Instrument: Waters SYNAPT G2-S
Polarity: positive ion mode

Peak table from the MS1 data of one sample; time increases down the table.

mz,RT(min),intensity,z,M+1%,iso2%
549.094,3.55,1.0e3,-,-,-
385.182,3.55,1.0e3,-,-,-
271.060,3.55,8.0e2,-,-,-
408.184,3.55,7.4e2,-,-,-
256.155,3.56,6.7e3,1,12,-
278.136,3.56,5.6e3,-,-,-
238.144,3.56,1.7e3,-,-,-
383.167,3.56,1.3e3,1,25,-
163.112,3.56,1.3e3,-,-,-
181.122,3.56,1.2e3,-,-,-
121.101,3.56,8.5e2,-,-,-
210.149,3.56,7.8e2,-,-,-
163.075,3.56,5.9e2,-,-,-
914.483,3.56,4.8e2,3,111,-
409.182,3.58,7.1e3,1,23,-
175.148,3.58,6.1e3,1,18,-
133.101,3.58,2.6e3,-,-,-
211.169,3.58,2.4e3,-,-,-
193.159,3.58,2.1e3,-,-,-
890.925,3.58,1.4e3,2,110,-
425.156,3.58,1.2e3,-,-,-
369.190,3.58,1.1e3,-,-,-
387.201,3.58,1.1e3,-,-,-
119.086,3.58,1.1e3,-,-,-
135.117,3.58,8.1e2,-,-,-
425.144,3.58,7.5e2,-,-,-
519.110,3.58,7.4e2,-,-,-
441.117,3.58,5.4e2,-,-,-
233.151,3.58,5.2e2,-,-,-
225.107,3.58,4.6e2,-,-,-
153.091,3.60,4.5e3,-,-,-
369.115,3.60,2.9e3,-,-,-
891.172,3.60,1.9e3,2,90,-
713.141,3.60,1.3e3,-,-,-
125.096,3.60,1.3e3,-,-,-
713.341,3.60,1.1e3,-,-,-
171.101,3.60,5.2e2,-,-,-
223.094,3.60,5.2e2,-,-,-
344.196,3.60,4.9e2,-,-,-
399.199,3.60,4.6e2,-,-,-
385.091,3.60,4.3e2,-,-,-
254.139,3.62,3.0e3,1,18,-
179.107,3.62,2.9e3,-,-,-
891.178,3.62,2.5e3,2,68,-
294.131,3.62,1.8e3,-,-,-
272.149,3.62,1.6e3,-,-,-
151.112,3.62,9.3e2,-,-,-
713.543,3.62,7.6e2,-,-,-
712.941,3.62,5.6e2,-,-,-
159.957,3.62,5.5e2,-,-,-
111.081,3.62,4.6e2,-,-,-
131.003,3.62,4.6e2,-,-,-
385.084,3.62,4.2e2,-,-,-
742.596,3.63,5.4e2,2,95,-
742.345,3.63,4.4e2,2,136,-
372.238,3.65,1.6e3,-,-,-
262.111,3.65,1.1e3,-,-,-
207.066,3.65,6.8e2,-,-,-
165.055,3.65,5.8e2,-,-,-
942.758,3.65,4.9e2,3,137,-
923.683,3.67,8.7e2,-,-,-
923.951,3.67,4.3e2,-,-,-
401.180,3.68,1.0e3,-,-,-
923.439,3.68,9.1e2,-,-,-
383.170,3.68,8.3e2,-,-,-
225.149,3.68,5.8e2,-,-,-
207.101,3.68,5.1e2,-,-,-
923.187,3.68,4.3e2,2,151,-
524.251,3.70,1.4e3,-,-,-
240.160,3.70,4.3e2,-,-,-
221.153,3.70,4.0e2,-,-,-
249.146,3.72,4.5e3,1,24,-
281.150,3.72,3.5e3,1,18,4
134.097,3.72,1.0e3,-,-,-
239.139,3.72,1.0e3,-,-,-
176.107,3.72,7.6e2,-,-,-
223.169,3.72,5.8e2,-,-,-
923.433,3.72,5.5e2,2,91,-
413.264,3.72,3.8e2,-,-,-
986.776,3.74,1.6e3,-,-,-
985.774,3.74,1.5e3,3,130,-
372.238,3.74,1.4e3,-,-,-
368.148,3.74,1.4e3,1,19,-
267.120,3.74,1.3e3,-,-,-
297.168,3.74,9.7e2,-,-,-
173.133,3.74,6.3e2,-,-,-
148.113,3.74,6.1e2,-,-,-
739.587,3.74,6.0e2,2,58,-
739.831,3.74,4.7e2,-,-,-
463.217,3.74,4.5e2,-,-,-
280.154,3.74,4.4e2,-,-,-
135.117,3.75,5.2e3,1,14,-
293.136,3.75,4.8e3,-,-,-
149.133,3.75,4.4e3,1,13,-
495.238,3.75,4.2e3,-,-,-
206.154,3.75,3.9e3,-,-,-
195.138,3.75,3.9e3,-,-,-
153.128,3.75,3.7e3,-,-,-
118.050,3.75,2.3e3,-,-,-
133.101,3.75,1.8e3,-,-,-
